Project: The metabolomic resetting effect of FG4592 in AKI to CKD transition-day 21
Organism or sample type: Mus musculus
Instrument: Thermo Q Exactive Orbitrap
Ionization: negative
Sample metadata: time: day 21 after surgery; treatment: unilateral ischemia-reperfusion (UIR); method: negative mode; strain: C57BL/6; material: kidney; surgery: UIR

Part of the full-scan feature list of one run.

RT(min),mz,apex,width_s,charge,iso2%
4.42,158.081,3.5e5,26,-,-
4.42,160.975,2.8e5,58,-,-
4.42,144.065,1.6e5,3,-,-
4.43,134.893,6.0e5,5,-,-
4.46,112.984,3.9e5,4,-,-
4.46,143.914,2.0e5,42,-,-
4.46,124.039,2.9e5,43,-,-
4.46,130.050,1.9e5,2,-,-
4.47,116.070,4.0e5,4,-,-
4.47,130.982,3.6e5,3,-,-
4.47,142.050,2.5e5,29,-,-
4.47,125.034,1.7e5,4,-,-
4.48,117.018,2.2e5,3,-,-
4.50,134.046,3.3e5,5,-,-
4.51,134.893,6.1e5,3,-,-
4.51,116.070,3.9e5,2,-,-
4.53,151.025,2.6e5,5,-,-
4.54,116.070,3.8e5,3,-,-
4.54,144.065,1.7e5,4,-,-
4.54,117.054,6.8e4,17,-,-
4.57,125.034,1.9e5,4,-,-
4.57,134.046,3.3e5,3,-,-
4.58,117.018,2.2e5,6,-,-
4.58,104.034,1.6e5,9,-,-
4.60,116.070,3.9e5,3,-,-
4.60,130.982,3.4e5,3,-,-
4.60,144.065,1.7e5,2,-,-
4.63,130.982,3.1e5,2,-,-
4.63,125.034,2.2e5,17,-,-
4.63,119.035,6.0e4,6,-,-
4.63,91.002,1.5e5,23,-,-
4.64,117.018,2.3e5,2,-,-
4.66,117.018,2.3e5,4,-,-
4.67,134.046,3.5e5,7,-,-
4.67,116.070,3.7e5,3,-,-
4.67,218.996,3.8e4,15,-,-
4.70,137.023,2.5e5,14,-,-
4.70,134.893,6.3e5,2,-,-
4.70,118.050,1.9e5,27,1,-
4.70,144.065,1.6e5,2,-,-
